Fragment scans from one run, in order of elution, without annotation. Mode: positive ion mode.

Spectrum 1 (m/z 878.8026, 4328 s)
strong (>30%): 577.6765 578.6603 579.5899 604.6561 605.6354
medium (5-30%): 550.5847 551.5955 603.6560 606.6716 607.6328 633.6984 861.9027
weak (<5%): 549.5658 576.7210

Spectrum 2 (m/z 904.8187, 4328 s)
strong (>30%): 604.6129 605.5327 887.8051
medium (5-30%): 603.6478 633.5815
weak (<5%): 576.5242 577.5493 578.5317 579.5411 602.8559 631.5877 632.6219 869.9198 886.8398

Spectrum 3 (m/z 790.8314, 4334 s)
strong (>30%): 755.8849
medium (5-30%): 605.6449 737.8853 772.9608 773.9296
weak (<5%): 191.2038 633.7972 697.9513 716.9656 772.1215

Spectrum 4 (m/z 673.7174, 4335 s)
strong (>30%): 655.7566
medium (5-30%): 151.1024 393.3897 407.4242 435.4381 463.4879 477.4763 505.5405 519.5774 547.6085 561.5858 575.6195 589.6783 603.6710

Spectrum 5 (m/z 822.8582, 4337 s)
strong (>30%): 523.5196 549.4847 551.5465 577.6572 757.8696 769.8903 788.0245 804.8348 805.9339
medium (5-30%): 522.7967 537.5953 563.6044 715.8997 760.0305

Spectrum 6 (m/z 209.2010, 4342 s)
strong (>30%): 149.0152 167.0903 191.0670
medium (5-30%): 139.1486
weak (<5%): 113.1254 135.1282 152.0955 153.1875 170.8386

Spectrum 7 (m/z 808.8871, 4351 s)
strong (>30%): 790.8459
medium (5-30%): 772.8182 773.8405 791.7819
weak (<5%): 521.6249 535.4513 537.4949 563.6064 753.6594 755.8596

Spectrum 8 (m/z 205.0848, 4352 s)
strong (>30%): 201.0688

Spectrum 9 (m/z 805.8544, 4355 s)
strong (>30%): 770.8236 788.0471 788.8464 805.8547
medium (5-30%): 787.1057
weak (<5%): 255.3185 269.2848 297.2697 325.3539 339.3642 367.3866 396.2789 752.8845 769.9387

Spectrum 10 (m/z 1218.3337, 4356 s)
strong (>30%): 608.9235 609.7568 610.6035
weak (<5%): 591.7509

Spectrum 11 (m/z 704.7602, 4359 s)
strong (>30%): 284.3203 340.3977 686.8061 687.8053
medium (5-30%): 183.9773 312.3465 669.8154
weak (<5%): 354.4175 392.4402 563.7599 658.8726 668.9128 674.9409 689.9229

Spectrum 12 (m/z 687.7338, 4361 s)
strong (>30%): 669.8159
medium (5-30%): 165.1629 421.3678 435.4809 449.4770 505.5549 519.5937 533.5951 547.6360 561.6441 589.6848 603.7228 617.7547 631.8301

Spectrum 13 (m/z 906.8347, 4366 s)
strong (>30%): 578.6396 579.6092 604.7256 605.7330 606.6920 607.6111 633.6827 889.9529
medium (5-30%): 577.6176 603.6865 632.6939 635.6746 660.7380 661.7385

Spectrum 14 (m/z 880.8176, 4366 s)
strong (>30%): 578.6779 579.6348 580.6263 581.5980 606.6511 607.6061
medium (5-30%): 551.5993 552.5895 553.5827 577.6826 605.6824 634.6882 635.6756 863.9153

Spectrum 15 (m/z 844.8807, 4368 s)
strong (>30%): 826.9955 827.9716
medium (5-30%): 536.6705 659.7125 701.9182 789.0234 798.9935 808.9731 809.9855
weak (<5%): 184.1068 576.6723 700.8854 791.8349 817.0026

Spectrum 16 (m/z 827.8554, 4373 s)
strong (>30%): 809.9303
medium (5-30%): 323.2464 365.3419 379.3972 421.4136 575.5631 769.8331 771.7911 791.9107
weak (<5%): 337.2909 351.3292 491.4705 701.7847 743.7987

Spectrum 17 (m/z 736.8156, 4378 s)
strong (>30%): 719.9095
medium (5-30%): 680.7906 718.9381
weak (<5%): 167.2137 183.1911 184.1516 198.2411 301.3433 357.4159 371.4399 414.3981 582.7612 701.5439 717.7682

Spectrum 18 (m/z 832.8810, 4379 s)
strong (>30%): 184.0729
medium (5-30%): 267.2673 548.5732
weak (<5%): 109.1007 123.1164 124.9993 185.0765 239.2363 295.2986 323.3304 758.8452 814.8766

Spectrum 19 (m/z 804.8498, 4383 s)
strong (>30%): 787.9529
medium (5-30%): 770.0005 787.1976
weak (<5%): 184.1494 619.6930 690.8524 691.8738 751.9838 786.2267

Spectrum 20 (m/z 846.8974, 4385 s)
strong (>30%): 811.9431 828.9424 829.9185
medium (5-30%): 547.5182 575.6200 661.6683 793.9791 810.9225
weak (<5%): 269.2531 549.5795 550.7083 562.7285 772.9951 791.0422

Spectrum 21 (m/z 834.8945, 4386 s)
strong (>30%): 799.8937 817.8738
medium (5-30%): 781.8439 799.1282 816.9017
weak (<5%): 184.1346 356.3855 474.4546 535.6970 549.6968 563.5666 761.0365 778.9340 797.9435

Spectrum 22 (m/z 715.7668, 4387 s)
strong (>30%): 369.3868 698.8156
medium (5-30%): 464.5513 492.5900 520.6285 534.6800 548.6962 560.6897 576.7387 590.7346 604.7493 646.8679 697.8306 699.8481

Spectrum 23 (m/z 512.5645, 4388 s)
strong (>30%): 357.3907 358.3939
medium (5-30%): 356.3877
weak (<5%): 339.3796 340.3838

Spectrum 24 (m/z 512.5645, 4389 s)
strong (>30%): 357.4417 358.3828

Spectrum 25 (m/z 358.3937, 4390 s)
strong (>30%): 339.3994 340.4081
medium (5-30%): 338.3871

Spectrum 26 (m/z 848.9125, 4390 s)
strong (>30%): 813.8560 830.9211 831.8674
medium (5-30%): 549.4679 551.5076 575.5352 577.5888 773.8671 795.9631
weak (<5%): 563.4011 603.5541 772.9297 793.7723 832.4720

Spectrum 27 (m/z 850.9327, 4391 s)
strong (>30%): 832.9449
medium (5-30%): 551.4744 577.4802 815.0034 815.9081 832.3325 833.8693
weak (<5%): 367.4142 549.5250 579.5849 605.6087 795.8381 801.8430 814.3550

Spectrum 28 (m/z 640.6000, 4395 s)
strong (>30%): 325.3649 326.3684 327.3723 353.3954 354.3994 355.4044 621.7020 622.7039
medium (5-30%): 125.1392 293.3088 316.7009 358.3855 372.0645 620.7030

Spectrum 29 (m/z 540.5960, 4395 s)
strong (>30%): 300.3252 301.3284 302.3317
medium (5-30%): 540.5978
weak (<5%): 282.3120 283.3199 284.3221 297.3324 311.3502 312.3509 329.3602 330.3626 339.3776 386.4255

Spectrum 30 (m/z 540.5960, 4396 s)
strong (>30%): 301.3648 302.2872
weak (<5%): 302.9804

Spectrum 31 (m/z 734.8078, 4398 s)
strong (>30%): 717.8073
medium (5-30%): 370.3687 717.0814
weak (<5%): 139.1792 141.1351 153.1417 155.1095 167.2094 169.2110 183.2308 184.0764 197.2015 211.2148 715.7986

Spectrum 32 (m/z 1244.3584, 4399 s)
strong (>30%): 608.6685 636.7005
medium (5-30%): 175.2253 243.0755 283.3071 296.2758 386.9147 437.8238 450.0409 571.5627 780.6393 1025.2855 1169.3104

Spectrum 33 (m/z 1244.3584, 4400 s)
strong (>30%): 608.8392 636.8609
medium (5-30%): 609.6749 637.6714
weak (<5%): 590.8151 618.8193

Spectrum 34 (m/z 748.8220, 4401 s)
strong (>30%): 731.6683
medium (5-30%): 356.3689 748.8140
weak (<5%): 183.1410 195.0809 225.0988 300.3747 328.3357 342.3259 370.3514 688.8134 712.7194 713.7446 730.0946

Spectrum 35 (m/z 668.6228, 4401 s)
strong (>30%): 141.0753 145.8513 205.7844 237.9196 294.2008 355.1252 359.3707 550.9432 558.1662 578.6523 593.8069

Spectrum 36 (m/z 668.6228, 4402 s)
strong (>30%): 370.4205 650.7888 652.0436
medium (5-30%): 283.3144 295.3464 311.2942 339.2780 373.3488 485.7547 522.6474 578.8454 609.5903 610.5780 612.6577

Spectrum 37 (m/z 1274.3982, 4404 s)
strong (>30%): 637.1432 637.8545 638.6497
weak (<5%): 619.7713

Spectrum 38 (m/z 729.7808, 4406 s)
strong (>30%): 711.8381
medium (5-30%): 393.4226 477.5228 505.5369 519.6678 533.5910 547.6555 589.7224 603.7004 617.7258 631.8452 645.8535 659.7346 673.8787

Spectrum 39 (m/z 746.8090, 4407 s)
strong (>30%): 728.7622 729.7928
medium (5-30%): 184.0459 284.2939 340.3295 605.5599 710.6763 711.7769
weak (<5%): 312.3251 326.3998 338.3358 648.6212 688.8655 730.5087

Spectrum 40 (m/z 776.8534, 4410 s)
strong (>30%): 759.8950
medium (5-30%): 759.0930
weak (<5%): 153.1950 155.1349 169.2125 195.2259 197.2138 209.2285 211.2369 225.2168 300.3655 370.3978 757.3765 758.1854

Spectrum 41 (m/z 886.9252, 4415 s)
strong (>30%): 868.9642 869.9445
medium (5-30%): 830.9349 851.9679
weak (<5%): 743.9024 812.9994 827.0048 828.9584 829.9486 833.9335 840.9415 850.9288 858.9121 868.3436

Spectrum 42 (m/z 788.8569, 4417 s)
strong (>30%): 690.7714 753.8384 770.8951 771.8563
medium (5-30%): 184.0433 193.1185 603.5645 704.7617 730.8319 732.7987 746.8094 752.7803 754.8537 769.9122

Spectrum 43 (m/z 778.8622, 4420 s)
strong (>30%): 761.8771
medium (5-30%): 759.9944 761.0533
weak (<5%): 169.1292 183.1814 211.2686 370.3964 371.3593 372.3792 390.3304 392.2884 478.4842 743.6290 762.5631

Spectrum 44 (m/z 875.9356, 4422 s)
strong (>30%): 577.5877 841.9966 859.0573 859.9787
medium (5-30%): 603.5817 605.6215 823.9797 841.1810
weak (<5%): 356.3752 549.5923 575.5131 578.6376 579.6620 816.0239

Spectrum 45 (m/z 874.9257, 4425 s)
strong (>30%): 839.9067
medium (5-30%): 821.9190 857.0197 857.9374
weak (<5%): 575.5385 577.5645 590.6457 601.5228 603.6331 717.6915 781.8851 800.9282 856.3362

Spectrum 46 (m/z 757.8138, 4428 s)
strong (>30%): 739.8298
medium (5-30%): 505.4489 519.5389 533.6573 547.6410 561.5883 589.5798 603.7087 617.7698 631.7834 645.6608 659.8140 673.7476 687.7179

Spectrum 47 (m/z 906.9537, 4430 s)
strong (>30%): 605.6096 607.5989 888.9975
medium (5-30%): 551.6602 577.6735 579.6030 606.6719 633.6657 635.7355 842.0474 853.9764 855.9609 871.9924 889.9232

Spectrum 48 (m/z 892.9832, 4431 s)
strong (>30%): 874.9799
medium (5-30%): 856.9493 857.9210 875.9838
weak (<5%): 837.8086 840.0078 843.9330

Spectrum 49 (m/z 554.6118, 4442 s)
strong (>30%): 357.3904 358.3934 554.6127
medium (5-30%): 283.3184 296.3297 297.3332 356.3870 535.5990
weak (<5%): 282.3148 298.3361 339.3815 340.3869 522.5815 536.5987

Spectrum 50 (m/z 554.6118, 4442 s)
strong (>30%): 358.3516
medium (5-30%): 554.6139
weak (<5%): 283.3363 358.9782 399.4757 400.4471 521.6720 535.6570 536.6194

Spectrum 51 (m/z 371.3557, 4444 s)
strong (>30%): 135.1232 136.1258 162.1077 190.2038 234.2566 235.2275 244.2267 245.2306 258.2689 259.2719 260.3145 261.2881 288.2983 289.2940

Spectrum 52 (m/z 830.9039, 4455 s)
strong (>30%): 732.8245 795.9750 812.8854 813.9035
medium (5-30%): 184.0677 193.1542 550.6682 578.6155 746.9010 772.8078 774.9354 788.8176 795.0546 796.9592

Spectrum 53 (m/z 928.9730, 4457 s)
strong (>30%): 911.0601 912.0131
medium (5-30%): 873.0288 893.0057 894.0377
weak (<5%): 577.6169 629.6638 631.6041 785.8788 855.1567 868.9987 870.9763 876.0950 910.1167

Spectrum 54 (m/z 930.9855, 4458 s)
strong (>30%): 896.1085 913.2394 914.0909
medium (5-30%): 603.6348 631.7015 878.1323 895.1037 912.2547
weak (<5%): 269.3388 381.3550 633.7176 659.7449 857.2546 874.8064

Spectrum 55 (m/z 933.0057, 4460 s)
strong (>30%): 897.9958 915.0443 915.9581
medium (5-30%): 577.5927 605.6393 633.6904 659.6785 857.8607 879.9753 914.1710
weak (<5%): 661.7048 687.7137 871.9692 896.9049

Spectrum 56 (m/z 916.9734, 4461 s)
strong (>30%): 882.0780
medium (5-30%): 864.0175 881.1663 899.2164 900.0826
weak (<5%): 824.0786 843.1299 882.7695 898.2930

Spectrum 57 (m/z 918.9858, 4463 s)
strong (>30%): 883.9442 901.9703
medium (5-30%): 645.6071 865.9127 901.1202
weak (<5%): 594.7285 619.6558 647.7374 844.9536 856.0686 857.8250 862.9286 884.6026 900.0722

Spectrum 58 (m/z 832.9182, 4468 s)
strong (>30%): 815.0894 815.9628
medium (5-30%): 184.0595 520.6935 576.7050 590.7700
weak (<5%): 342.3775

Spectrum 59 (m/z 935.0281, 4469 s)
strong (>30%): 917.0493
medium (5-30%): 899.0419 900.0231 918.1458
weak (<5%): 605.5461 661.6780 879.7983 882.1010 886.0754

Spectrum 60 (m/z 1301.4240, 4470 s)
strong (>30%): 636.8619 637.7695 664.9095 665.8010
weak (<5%): 618.8371 619.8210 646.9060 647.8813

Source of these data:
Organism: Homo sapiens
Acquired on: LTQ Orbitrap Velos
Sample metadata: treatment: mock infection; extract: MPLEx chloroform phase (lipids); time: 36 h; material: primary human microvascular endothelial cells; method: lipidomics, positive mode, HSS T3 column, LTQ Orbitrap Velos
Study: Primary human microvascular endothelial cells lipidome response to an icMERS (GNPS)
